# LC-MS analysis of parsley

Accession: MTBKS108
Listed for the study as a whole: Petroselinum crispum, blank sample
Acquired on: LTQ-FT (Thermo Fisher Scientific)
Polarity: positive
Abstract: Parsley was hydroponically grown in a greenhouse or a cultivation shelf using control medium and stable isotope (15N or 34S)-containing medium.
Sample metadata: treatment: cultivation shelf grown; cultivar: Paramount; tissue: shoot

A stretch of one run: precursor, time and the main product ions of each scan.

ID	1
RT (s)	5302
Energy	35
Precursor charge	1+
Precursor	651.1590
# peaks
633.5938   26
632.6503   21
565.2336   51
519.1311   585
475.1726   24
433.1055   62
271.0563   1000
END

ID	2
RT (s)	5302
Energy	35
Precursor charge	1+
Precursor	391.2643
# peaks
373.2467   1000
363.3565   178
335.2397   288
331.3025   75
305.1130   132
297.2411   95
293.2888   93
282.2643   129
281.2675   92
279.1426   144
263.1223   74
237.2184   107
233.1542   89
225.0502   75
211.0414   86
197.1663   125
173.2040   73
149.0070   129
END

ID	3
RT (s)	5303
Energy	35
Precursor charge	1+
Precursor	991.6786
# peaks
599.4512   91
510.4159   49
496.3428   1000
478.4479   343
END

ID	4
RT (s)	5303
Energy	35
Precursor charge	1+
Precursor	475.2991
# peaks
457.2959   42
456.4408   45
439.6731   25
419.2831   1000
394.7440   31
363.2771   163
337.2366   28
327.3041   41
320.2353   26
271.0699   370
243.1332   23
END

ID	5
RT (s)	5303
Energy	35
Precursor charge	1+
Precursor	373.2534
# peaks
356.6930   123
355.4343   1000
345.3569   126
331.3129   204
329.2022   180
315.0035   170
313.2928   115
295.2041   109
291.1281   139
285.2204   139
253.0809   125
237.2136   124
223.1407   163
213.2050   157
171.0965   175
157.0300   123
143.1228   124
121.1351   143
END

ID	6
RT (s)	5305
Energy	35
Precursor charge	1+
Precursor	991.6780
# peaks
599.5045   106
510.5457   73
496.4450   1000
478.4981   412
END

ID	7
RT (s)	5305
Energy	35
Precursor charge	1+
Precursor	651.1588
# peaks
565.2934   54
519.2275   631
475.2732   29
433.1288   47
271.1619   1000
END

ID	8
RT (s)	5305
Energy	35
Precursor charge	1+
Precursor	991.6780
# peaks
600.3978   39
599.5234   93
511.4304   32
510.3646   63
497.4324   220
496.3781   1000
479.4439   132
478.4355   357
END

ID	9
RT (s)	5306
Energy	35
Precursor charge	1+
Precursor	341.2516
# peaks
323.2630   1000
313.3711   33
312.3871   24
305.2412   40
299.2589   21
247.2187   57
245.1712   23
157.0298   24
149.1633   31
143.0366   21
END

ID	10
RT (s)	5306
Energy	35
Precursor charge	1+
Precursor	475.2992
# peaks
466.5674   42
457.3307   144
447.2246   34
442.8778   53
427.4135   35
419.1818   1000
412.3497   26
393.4030   21
363.2388   262
359.2482   21
336.9252   28
293.1803   34
271.1700   197
END

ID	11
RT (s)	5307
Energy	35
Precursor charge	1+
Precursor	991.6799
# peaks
932.5092   25
599.3779   74
510.4432   69
496.3969   1000
478.4449   418
END

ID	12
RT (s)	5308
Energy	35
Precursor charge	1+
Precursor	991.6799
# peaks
600.3165   41
599.3468   104
510.4371   65
497.3814   202
496.3787   1000
479.4937   71
478.3939   330
END

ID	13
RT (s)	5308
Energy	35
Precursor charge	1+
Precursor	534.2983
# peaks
517.5068   46
516.5528   221
515.6788   96
506.6840   48
498.4031   20
488.8489   38
475.3433   1000
466.8318   63
457.9355   30
435.1664   38
421.0446   48
415.1650   38
413.7275   38
342.2206   33
312.2759   38
285.9914   22
237.1453   27
END

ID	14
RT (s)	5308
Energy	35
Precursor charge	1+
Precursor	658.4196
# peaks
641.5732   31
640.4413   138
630.9600   57
623.3311   208
605.4854   838
595.6400   31
587.3351   105
578.7277   47
529.7468   55
517.4447   36
511.7842   70
510.0909   71
501.9824   36
461.4269   1000
443.5051   36
368.9338   39
317.2501   31
238.1756   44
END

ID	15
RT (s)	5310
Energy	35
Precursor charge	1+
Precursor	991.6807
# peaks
599.2957   113
510.4409   55
497.4247   214
496.3665   1000
479.3817   69
478.3792   391
END

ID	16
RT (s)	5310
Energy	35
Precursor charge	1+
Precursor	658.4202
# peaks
640.2686   282
626.6965   45
623.3611   326
605.5253   559
596.2289   43
592.6783   33
560.3939   33
549.1913   37
534.8138   59
516.0405   44
487.3984   53
479.4676   84
461.4462   1000
450.2571   32
443.5243   59
417.8134   41
307.2514   60
229.2493   85
END

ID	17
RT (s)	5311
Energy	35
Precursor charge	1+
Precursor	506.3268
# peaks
497.0542   28
488.2723   1000
475.3262   183
445.2312   31
419.2241   77
365.4129   528
END

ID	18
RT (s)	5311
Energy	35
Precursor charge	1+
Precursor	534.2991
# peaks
524.5921   23
516.4893   242
515.4416   258
497.4260   25
494.3423   25
486.3098   30
483.7628   23
475.3031   1000
471.1604   127
465.1371   85
377.8357   39
375.0955   25
315.2519   68
243.9876   38
224.0719   36
152.9543   27
END

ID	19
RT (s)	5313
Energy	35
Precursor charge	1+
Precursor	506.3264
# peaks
488.4362   1000
487.7971   168
475.2267   245
474.5137   59
445.2160   35
365.3828   895
291.3019   36
END

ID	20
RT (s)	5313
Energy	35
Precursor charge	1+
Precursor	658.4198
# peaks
640.4827   102
639.6382   70
627.0992   29
623.2603   105
605.3726   780
587.5723   51
554.8143   35
496.3788   32
479.3594   131
461.4667   1000
455.5478   23
443.5112   94
407.1324   55
395.0821   23
390.0391   28
369.3770   24
307.2779   74
229.1572   113
END

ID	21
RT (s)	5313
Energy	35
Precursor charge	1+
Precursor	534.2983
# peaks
516.4299   139
510.7348   31
475.3351   1000
460.9773   25
441.1299   23
421.2375   38
419.4875   45
355.8035   34
271.1468   34
265.9615   29
255.1583   43
215.1663   25
END

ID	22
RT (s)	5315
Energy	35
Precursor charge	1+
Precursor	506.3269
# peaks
488.3320   1000
475.2268   237
445.0318   30
419.2159   36
365.3878   691
291.3447   42
END

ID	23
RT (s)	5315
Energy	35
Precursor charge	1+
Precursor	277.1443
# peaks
259.2597   304
249.2165   37
236.1606   52
235.2491   459
233.1435   28
231.1541   40
221.1432   45
217.2373   36
207.2095   25
203.1053   20
201.1180   20
195.0869   257
175.2090   44
163.1012   57
159.0155   38
149.0380   36
119.0264   23
82.9341   1000
END

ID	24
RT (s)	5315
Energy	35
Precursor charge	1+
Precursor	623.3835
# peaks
605.4296   1000
587.4602   315
577.2626   75
569.3095   70
551.5153   48
549.6098   38
537.7813   100
505.5934   38
489.2914   41
479.3298   63
461.4495   55
431.3213   69
373.2029   67
371.3695   221
348.9538   53
325.1913   84
309.3153   166
227.0792   62
END

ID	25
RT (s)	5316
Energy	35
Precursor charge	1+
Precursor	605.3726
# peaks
587.4387   1000
569.4832   381
551.4079   95
531.3228   137
513.3707   90
461.5554   87
433.3594   266
415.3421   101
359.2485   184
341.2072   319
317.3493   69
307.2432   83
305.1964   70
299.1951   111
237.1313   73
229.1894   175
215.1918   85
213.2408   54
END

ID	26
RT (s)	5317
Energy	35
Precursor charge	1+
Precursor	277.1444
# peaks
259.1592   140
249.1013   79
248.2704   26
241.2891   29
235.1839   297
231.1379   47
207.1236   35
202.9981   21
195.1975   118
174.9681   21
167.0551   35
163.1601   35
149.0702   28
135.1143   26
82.9124   1000
END

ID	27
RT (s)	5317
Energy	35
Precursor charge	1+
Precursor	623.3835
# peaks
606.5519   40
605.4260   1000
587.4539   242
578.1027   33
569.3563   94
562.9576   24
549.4876   42
537.4201   70
495.2892   26
479.3403   49
461.5632   42
458.1912   53
413.7811   24
373.2319   27
371.2154   75
325.2551   25
309.3531   85
227.0161   80
END

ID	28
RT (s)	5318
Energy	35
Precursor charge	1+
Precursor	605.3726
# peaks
587.3787   1000
569.4622   525
531.4530   101
527.4431   67
501.3713   70
433.3625   386
415.2741   137
359.3877   202
355.2800   124
341.2996   490
323.3708   214
305.2416   110
299.3120   88
289.3381   80
287.2485   103
279.2762   75
229.2184   152
227.2032   65
END

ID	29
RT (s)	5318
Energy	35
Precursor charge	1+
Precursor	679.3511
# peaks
669.7311   299
662.6807   183
661.7336   761
661.0229   1000
646.5674   160
643.7531   162
635.5947   127
594.9559   160
589.2786   183
550.9318   365
507.3321   596
496.4846   148
474.3779   182
465.8390   183
445.6929   172
321.2477   288
314.0895   137
301.3698   194
END

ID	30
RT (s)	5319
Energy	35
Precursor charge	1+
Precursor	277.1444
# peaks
267.7906   45
261.7475   50
259.2585   973
249.2555   193
241.0942   45
235.2435   1000
231.1336   107
217.1169   89
207.2506   48
206.1112   42
203.2072   66
195.0900   705
181.1110   95
173.0086   83
166.8777   89
146.9097   51
146.1932   42
143.0770   39
END

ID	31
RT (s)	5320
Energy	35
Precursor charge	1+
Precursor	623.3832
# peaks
605.4254   1000
593.0927   31
589.0788   30
587.4470   216
575.0323   31
569.2733   40
565.4827   64
563.6022   65
536.9614   70
478.4119   31
433.4557   42
373.0933   116
371.2524   60
353.2664   42
341.3467   49
309.2490   166
307.3607   67
226.9926   136
END

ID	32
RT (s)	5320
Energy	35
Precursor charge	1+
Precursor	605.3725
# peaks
587.5095   1000
569.4194   544
531.3817   165
433.3944   309
415.3702   172
397.3596   190
373.2675   64
359.2119   163
355.2205   205
341.3556   369
323.2639   116
313.2020   86
299.1993   110
273.2174   79
263.1448   59
229.1609   181
227.2573   91
213.2454   98
END

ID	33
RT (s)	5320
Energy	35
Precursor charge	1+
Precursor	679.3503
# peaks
661.4227   232
647.7598   291
589.1747   346
566.0844   173
563.7009   232
539.2331   159
518.6867   420
507.1581   1000
492.1874   522
480.5673   188
463.2708   232
431.8041   188
402.8097   334
396.4805   459
385.4105   159
357.6773   147
294.3284   188
271.2411   261
END

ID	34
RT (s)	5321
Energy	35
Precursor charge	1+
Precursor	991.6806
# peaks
974.6858   24
600.3140   111
599.2644   60
511.5069   70
510.5283   32
498.5325   169
497.4731   1000
496.4048   986
480.5278   75
479.4688   295
478.4933   332
END

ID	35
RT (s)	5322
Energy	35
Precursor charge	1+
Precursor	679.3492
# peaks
668.9958   246
661.5297   1000
660.5892   589
647.5344   267
635.5048   301
633.3488   322
632.4822   368
619.9019   234
589.3657   254
513.4865   283
507.2656   555
497.5750   189
481.4153   212
465.3887   301
429.2733   321
411.1122   302
407.3626   198
338.3436   222
END

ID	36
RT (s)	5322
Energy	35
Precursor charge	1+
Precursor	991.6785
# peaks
974.6519   30
697.6378   21
600.4086   154
599.1626   53
512.4656   24
510.4861   57
498.5138   158
497.4302   1000
496.3922   873
480.5724   59
479.5190   305
478.4512   274
END

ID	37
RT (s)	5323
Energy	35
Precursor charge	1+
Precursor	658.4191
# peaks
641.4022   276
624.1918   224
623.0832   440
613.1441   393
606.6000   388
605.9880   839
595.2585   114
588.5499   118
561.5319   112
517.2049   127
497.4460   122
480.4773   365
462.4807   942
461.8470   1000
443.8158   182
375.1810   146
307.2886   205
229.2416   108
END

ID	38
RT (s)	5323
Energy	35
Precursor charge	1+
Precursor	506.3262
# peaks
499.0990   39
498.2982   97
492.4746   26
489.3447   1000
488.2953   398
478.4572   44
476.3863   33
475.1956   46
471.3940   24
457.4814   36
450.2730   26
447.2101   63
425.2251   31
409.7186   35
340.0383   26
319.1000   28
270.7117   28
179.2335   28
END

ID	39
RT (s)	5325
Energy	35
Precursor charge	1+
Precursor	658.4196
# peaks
644.9905   35
641.2209   102
628.5182   89
624.7034   89
613.3386   101
606.4785   683
605.5002   114
561.6849   52
548.6245   37
543.1210   59
462.4611   1000
461.5452   753
444.4765   109
411.0695   43
408.1930   55
375.3473   41
371.3910   41
346.9719   57
END

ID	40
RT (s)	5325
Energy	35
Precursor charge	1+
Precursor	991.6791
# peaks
975.2388   29
933.7073   29
600.3037   119
511.4807   58
510.4970   57
498.4592   166
497.4274   990
496.4093   1000
480.4350   40
479.4977   361
478.4826   361
END

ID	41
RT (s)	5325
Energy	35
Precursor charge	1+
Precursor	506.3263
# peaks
498.5450   234
489.4153   1000
488.4227   454
479.3545   74
476.3327   149
475.2743   31
469.9701   40
449.3995   38
369.8828   25
365.3106   357
359.3501   29
353.1957   52
318.6657   25
292.3480   29
291.0725   53
211.2623   33
185.0121   24
172.9975   27
END

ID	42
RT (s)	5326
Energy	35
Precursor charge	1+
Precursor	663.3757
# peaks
491.4268   1000
413.3458   208
END

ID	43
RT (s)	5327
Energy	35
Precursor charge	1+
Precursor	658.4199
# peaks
641.4754   471
640.5884   232
636.4000   252
624.2418   179
623.1425   199
613.4136   111
606.4719   998
605.4312   507
576.9265   77
532.6566   84
517.5558   104
497.4554   137
480.4155   231
479.2786   73
462.4429   1000
461.4414   660
375.0630   123
307.2093   79
END

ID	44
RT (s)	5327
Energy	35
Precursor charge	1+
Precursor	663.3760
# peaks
645.5609   21
491.3906   1000
413.3426   167
END

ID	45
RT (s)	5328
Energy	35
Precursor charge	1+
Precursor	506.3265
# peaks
497.8535   56
489.3235   1000
488.4433   404
480.4981   45
476.3334   80
475.4368   81
468.8546   47
463.4382   42
462.5044   59
433.4879   56
419.2864   47
366.3271   711
365.4523   309
354.3452   33
353.3781   58
342.2142   42
341.3119   64
335.2990   36
END

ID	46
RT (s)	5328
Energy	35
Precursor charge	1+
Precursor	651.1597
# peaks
633.2022   49
565.2636   48
519.2220   555
433.2194   29
271.0499   1000
END

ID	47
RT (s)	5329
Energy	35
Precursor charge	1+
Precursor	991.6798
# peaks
932.7377   25
599.4380   96
510.4711   54
496.3901   1000
478.4883   360
END

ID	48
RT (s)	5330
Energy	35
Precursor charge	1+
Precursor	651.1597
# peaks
632.8856   23
632.2196   24
615.1367   20
565.2275   51
519.1240   693
433.1747   36
271.0894   1000
END

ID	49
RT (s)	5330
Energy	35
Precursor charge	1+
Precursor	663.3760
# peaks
645.4453   28
491.4625   1000
413.2413   230
END

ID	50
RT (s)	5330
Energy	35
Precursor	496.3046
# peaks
478.3803   1000
184.0000   334
END

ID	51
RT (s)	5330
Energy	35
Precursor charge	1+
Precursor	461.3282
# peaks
443.4128   1000
425.3793   31
407.2049   92
405.4077   76
387.2835   127
377.3640   35
369.4309   521
363.4303   92
351.3828   226
349.3234   63
341.1411   31
323.3702   30
299.3349   37
291.1653   29
271.0899   56
247.2825   35
225.1898   66
154.9324   30
END

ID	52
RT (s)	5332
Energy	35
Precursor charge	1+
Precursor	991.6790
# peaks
932.7100   29
599.3654   99
510.4117   54
496.3495   1000
478.4756   381
END

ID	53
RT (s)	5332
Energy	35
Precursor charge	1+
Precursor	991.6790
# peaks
600.3298   20
599.3759   127
510.4513   60
497.4625   237
496.3829   1000
479.4913   72
478.4142   377
END

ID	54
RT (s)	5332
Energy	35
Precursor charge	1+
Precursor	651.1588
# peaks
633.2656   26
632.1546   35
565.1507   61
519.1960   548
433.1995   36
271.1643   1000
END

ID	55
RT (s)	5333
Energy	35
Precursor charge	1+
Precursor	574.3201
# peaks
556.4070   315
555.5540   98
528.4374   41
524.3861   31
478.3674   28
431.9734   24
313.1505   40
261.9926   1000
244.0318   68
202.9877   33
184.9516   52
182.0883   55
END

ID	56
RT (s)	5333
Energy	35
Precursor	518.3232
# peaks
500.5654   142
499.2712   23
496.1105   22
472.3938   22
459.2856   1000
251.3047   29
179.8589   21
END

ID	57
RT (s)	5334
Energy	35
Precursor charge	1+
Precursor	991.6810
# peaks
932.5192   22
599.3820   118
510.5511   65
496.3968   1000
478.3887   392
END

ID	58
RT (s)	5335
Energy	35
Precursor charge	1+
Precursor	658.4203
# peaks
640.6138   197
639.8333   217
623.4041   296
613.7077   28
612.4576   42
605.4727   854
601.4844   30
587.4023   106
558.2596   34
517.4648   243
479.3380   168
463.1991   48
461.4200   1000
443.3926   203
378.0327   26
369.3019   67
351.3511   36
307.2050   72
END

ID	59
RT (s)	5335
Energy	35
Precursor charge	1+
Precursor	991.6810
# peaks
599.3008   119
510.3910   74
497.4741   300
496.3880   1000
479.4858   107
478.4078   407
END

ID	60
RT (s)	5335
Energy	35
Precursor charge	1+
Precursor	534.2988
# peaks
525.8810   119
516.4599   699
515.5764   382
498.1960   57
496.2005   62
482.7457   52
480.3778   57
478.5017   82
475.2436   1000
312.8484   67
307.2371   62
288.9120   52
279.3084   71
226.9376   52
202.0963   72
197.1812   52
193.1426   66
187.0433   66
END
